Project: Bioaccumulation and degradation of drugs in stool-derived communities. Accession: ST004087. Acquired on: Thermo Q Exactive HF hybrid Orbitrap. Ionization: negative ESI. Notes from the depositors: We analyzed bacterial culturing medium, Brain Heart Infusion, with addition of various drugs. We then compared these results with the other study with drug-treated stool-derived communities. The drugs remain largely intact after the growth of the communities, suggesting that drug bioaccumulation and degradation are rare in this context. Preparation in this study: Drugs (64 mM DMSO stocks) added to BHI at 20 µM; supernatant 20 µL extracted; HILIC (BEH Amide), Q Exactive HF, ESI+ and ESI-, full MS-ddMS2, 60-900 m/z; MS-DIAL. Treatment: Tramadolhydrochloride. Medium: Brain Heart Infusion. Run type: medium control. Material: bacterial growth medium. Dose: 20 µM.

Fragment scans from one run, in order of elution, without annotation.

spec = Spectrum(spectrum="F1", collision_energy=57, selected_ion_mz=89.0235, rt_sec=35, mzs=[84.0114,89.0235], intensities=[21,999])

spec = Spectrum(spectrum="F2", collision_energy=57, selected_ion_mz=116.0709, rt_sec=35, mzs=[51.9003,84.0056,99.9248,116.0710], intensities=[124,124,875,999])

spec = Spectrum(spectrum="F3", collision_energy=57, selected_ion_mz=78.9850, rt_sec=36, mzs=[63.9615,78.9850], intensities=[999,92])

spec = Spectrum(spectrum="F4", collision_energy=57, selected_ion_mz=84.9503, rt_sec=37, mzs=[52.6296,60.5028,68.9554,84.9503], intensities=[12,11,126,999])

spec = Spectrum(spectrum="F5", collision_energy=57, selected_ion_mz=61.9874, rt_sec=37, mzs=[61.9874], intensities=[999])

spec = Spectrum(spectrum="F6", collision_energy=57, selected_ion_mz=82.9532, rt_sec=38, mzs=[66.9583,82.9532], intensities=[116,999])

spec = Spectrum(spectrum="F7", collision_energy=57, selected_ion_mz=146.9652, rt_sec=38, mzs=[61.9874,87.9243,102.9478,123.9457], intensities=[999,113,172,76])

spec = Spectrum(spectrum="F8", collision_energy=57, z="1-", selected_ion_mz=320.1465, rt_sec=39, mzs=[50.4413,61.9874,186.6746,264.6968], intensities=[55,999,55,55])

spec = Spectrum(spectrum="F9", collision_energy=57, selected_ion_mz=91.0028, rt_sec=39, mzs=[57.3309,59.1612], intensities=[999,891])

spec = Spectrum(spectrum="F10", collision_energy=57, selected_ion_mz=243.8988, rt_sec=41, mzs=[61.9874,103.9190,105.9170,105.9239,197.9059,213.9158,215.9198,243.8993], intensities=[999,213,54,61,198,59,77,397])

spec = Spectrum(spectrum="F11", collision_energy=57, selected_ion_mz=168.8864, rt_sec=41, mzs=[61.9874,122.8934], intensities=[197,999])

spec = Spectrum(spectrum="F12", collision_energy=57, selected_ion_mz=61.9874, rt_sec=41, mzs=[61.9874], intensities=[999])

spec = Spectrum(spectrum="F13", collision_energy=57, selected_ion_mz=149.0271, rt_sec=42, mzs=[66.8219,103.5307,103.9689,149.0269], intensities=[886,999,784,931])

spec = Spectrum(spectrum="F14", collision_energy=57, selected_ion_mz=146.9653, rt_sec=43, mzs=[61.9874,87.9245,102.9479], intensities=[999,45,63])

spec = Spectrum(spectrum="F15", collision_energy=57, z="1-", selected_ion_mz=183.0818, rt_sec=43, mzs=[68.9948,75.9748,112.9850,139.0510,139.0918,183.0820], intensities=[88,41,64,120,825,999])

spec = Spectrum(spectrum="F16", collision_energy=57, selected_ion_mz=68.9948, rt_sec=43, mzs=[54.7753,58.8807,63.0028,68.9948], intensities=[32,27,28,999])

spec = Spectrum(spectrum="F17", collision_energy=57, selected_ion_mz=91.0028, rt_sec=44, mzs=[50.5659,70.6116,87.4005,88.6581], intensities=[850,999,923,748])

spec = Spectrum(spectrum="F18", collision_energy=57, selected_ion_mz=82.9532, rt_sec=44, mzs=[50.9630,66.9583,82.9532], intensities=[7,119,999])

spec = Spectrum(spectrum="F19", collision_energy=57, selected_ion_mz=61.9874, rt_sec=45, mzs=[61.9874], intensities=[999])

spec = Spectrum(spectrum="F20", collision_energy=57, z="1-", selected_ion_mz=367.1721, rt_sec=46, mzs=[59.5613,89.4137,96.2971,183.0814,193.9086,330.4115], intensities=[324,334,291,999,328,329])

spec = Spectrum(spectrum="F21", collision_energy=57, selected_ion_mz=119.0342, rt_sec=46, mzs=[59.0133,71.0127,105.9333], intensities=[459,999,446])

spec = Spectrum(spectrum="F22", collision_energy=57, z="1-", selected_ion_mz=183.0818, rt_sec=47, mzs=[139.0918,183.0818], intensities=[827,999])

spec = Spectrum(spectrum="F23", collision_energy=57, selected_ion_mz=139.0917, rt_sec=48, mzs=[69.0132,87.0737,91.0682,114.0664,139.0914], intensities=[108,122,109,116,999])

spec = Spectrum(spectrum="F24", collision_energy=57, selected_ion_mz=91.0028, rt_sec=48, mzs=[55.9735,77.4312,77.7047], intensities=[834,998,999])

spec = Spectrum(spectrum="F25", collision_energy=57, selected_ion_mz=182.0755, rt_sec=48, mzs=[62.9443,108.0444,138.0551,138.0853,182.0755], intensities=[50,168,374,877,999])

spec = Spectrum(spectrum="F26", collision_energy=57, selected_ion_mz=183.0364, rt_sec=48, mzs=[136.0704,139.0917], intensities=[51,999])

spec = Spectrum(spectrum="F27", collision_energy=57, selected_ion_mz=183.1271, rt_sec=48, mzs=[139.0917], intensities=[999])

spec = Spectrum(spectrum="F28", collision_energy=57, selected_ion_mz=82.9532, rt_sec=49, mzs=[50.9633,66.9583,82.9532], intensities=[6,133,999])

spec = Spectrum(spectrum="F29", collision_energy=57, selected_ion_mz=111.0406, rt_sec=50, mzs=[58.1183], intensities=[999])

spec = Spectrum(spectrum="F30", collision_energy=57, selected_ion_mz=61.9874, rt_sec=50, mzs=[59.9124,61.9874], intensities=[8,999])

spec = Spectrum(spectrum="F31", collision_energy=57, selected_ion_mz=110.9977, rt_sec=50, mzs=[62.8056,71.7430], intensities=[999,969])

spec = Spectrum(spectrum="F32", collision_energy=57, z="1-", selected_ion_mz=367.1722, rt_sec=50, mzs=[80.8768,84.0073,113.9010,183.0815], intensities=[507,431,420,999])

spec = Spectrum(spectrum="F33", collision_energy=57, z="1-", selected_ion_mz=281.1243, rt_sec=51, mzs=[75.7823,77.2042,107.1854,140.6187,160.9753,218.2721,238.4140], intensities=[779,863,923,922,999,956,856])

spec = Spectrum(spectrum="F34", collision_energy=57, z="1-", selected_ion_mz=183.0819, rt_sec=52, mzs=[139.0394,139.0918,183.0818], intensities=[35,879,999])

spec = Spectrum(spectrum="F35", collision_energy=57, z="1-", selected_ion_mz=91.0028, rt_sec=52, mzs=[77.5489], intensities=[999])

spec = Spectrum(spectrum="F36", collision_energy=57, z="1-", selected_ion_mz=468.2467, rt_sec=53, mzs=[67.0839,75.2387,76.1207,78.3681,118.4780,157.4469], intensities=[814,951,899,999,995,959])

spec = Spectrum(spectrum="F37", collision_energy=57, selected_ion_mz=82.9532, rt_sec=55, mzs=[66.9583,82.9532], intensities=[133,999])

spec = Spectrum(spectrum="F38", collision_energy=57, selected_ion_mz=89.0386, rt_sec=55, mzs=[50.3202,71.0130,87.0084], intensities=[401,999,531])

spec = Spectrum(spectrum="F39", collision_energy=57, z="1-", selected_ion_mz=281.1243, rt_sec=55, mzs=[56.8846,61.9873,64.1254,99.5891,259.2711], intensities=[248,999,201,246,260])

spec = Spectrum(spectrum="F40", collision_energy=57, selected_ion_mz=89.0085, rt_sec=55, mzs=[61.2926,67.6586,70.5854,71.0127,87.0078], intensities=[355,383,348,999,405])

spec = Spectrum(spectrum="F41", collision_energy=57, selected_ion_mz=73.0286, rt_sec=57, mzs=[52.8851,61.3072,73.0286], intensities=[14,13,999])

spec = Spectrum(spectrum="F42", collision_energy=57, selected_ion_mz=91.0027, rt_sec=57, mzs=[55.2398,66.9220], intensities=[999,867])

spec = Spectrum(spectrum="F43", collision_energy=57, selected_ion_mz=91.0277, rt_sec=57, mzs=[57.1766,91.0278], intensities=[58,999])

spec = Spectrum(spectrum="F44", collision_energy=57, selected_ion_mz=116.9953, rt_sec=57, mzs=[73.0286,99.0079], intensities=[999,88])

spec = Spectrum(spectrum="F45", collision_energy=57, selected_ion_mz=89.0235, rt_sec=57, mzs=[71.0127,89.0235], intensities=[55,999])

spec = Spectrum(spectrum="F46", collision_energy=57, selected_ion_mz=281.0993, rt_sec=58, mzs=[55.0560,61.9874,71.3137,106.6148,110.3019], intensities=[133,999,148,136,135])

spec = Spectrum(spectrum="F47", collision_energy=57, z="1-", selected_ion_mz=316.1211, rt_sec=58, mzs=[89.0235,183.0844,226.0890,316.1208], intensities=[419,111,999,308])

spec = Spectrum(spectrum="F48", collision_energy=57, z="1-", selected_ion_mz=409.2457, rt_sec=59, mzs=[79.9212,126.8811,345.3235,409.2492], intensities=[149,158,158,999])

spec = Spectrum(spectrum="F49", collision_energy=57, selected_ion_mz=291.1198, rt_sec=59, mzs=[73.0286,79.9565,84.0066,90.9328,116.9947,117.0188,135.1747,158.2065,186.9974,253.0717], intensities=[873,507,410,305,409,999,357,353,477,375])

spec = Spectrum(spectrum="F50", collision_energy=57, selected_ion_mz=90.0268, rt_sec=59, mzs=[79.9097,82.9849,88.0106,90.0268], intensities=[35,38,37,999])

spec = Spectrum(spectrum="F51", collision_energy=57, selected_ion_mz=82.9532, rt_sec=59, mzs=[52.9993,66.9583,82.9532], intensities=[6,122,999])

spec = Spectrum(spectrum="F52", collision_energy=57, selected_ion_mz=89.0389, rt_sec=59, mzs=[51.2965,51.3257,71.0067,71.0129], intensities=[679,690,757,999])

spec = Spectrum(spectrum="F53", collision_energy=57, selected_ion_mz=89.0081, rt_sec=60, mzs=[71.0130,72.9921,87.0078], intensities=[999,172,832])

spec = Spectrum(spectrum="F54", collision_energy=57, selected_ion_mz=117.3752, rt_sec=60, mzs=[73.0286,99.0077], intensities=[999,89])

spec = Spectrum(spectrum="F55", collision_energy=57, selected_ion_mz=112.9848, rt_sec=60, mzs=[68.9948,112.9847], intensities=[999,42])

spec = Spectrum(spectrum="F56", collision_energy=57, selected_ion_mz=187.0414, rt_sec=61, mzs=[71.0128,115.0200,187.0414], intensities=[32,577,999])

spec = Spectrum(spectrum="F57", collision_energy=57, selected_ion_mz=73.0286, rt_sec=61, mzs=[55.0885,71.0741,73.0286], intensities=[13,13,999])

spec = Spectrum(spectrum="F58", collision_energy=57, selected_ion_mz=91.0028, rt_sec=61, mzs=[65.9654], intensities=[999])

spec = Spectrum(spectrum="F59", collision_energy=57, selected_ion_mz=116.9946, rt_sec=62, mzs=[73.0286,99.0078], intensities=[999,106])

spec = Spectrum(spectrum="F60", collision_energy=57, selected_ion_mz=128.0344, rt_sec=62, mzs=[53.3195,59.2994,62.9447,70.4492,71.2284,79.9564,100.4671,128.0344], intensities=[69,74,74,72,69,176,70,999])

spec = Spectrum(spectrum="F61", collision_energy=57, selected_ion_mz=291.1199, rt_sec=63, mzs=[57.9991,79.9562,104.9376,106.8743,117.0177,124.0804,153.9204], intensities=[543,999,658,554,634,660,576])

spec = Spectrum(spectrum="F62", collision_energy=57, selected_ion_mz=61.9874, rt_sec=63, mzs=[57.5953,57.7862,61.9874], intensities=[20,20,999])

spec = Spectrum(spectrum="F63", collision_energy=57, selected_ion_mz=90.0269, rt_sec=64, mzs=[53.4048,70.4746,74.4349,78.2158,90.0267], intensities=[72,75,77,78,999])
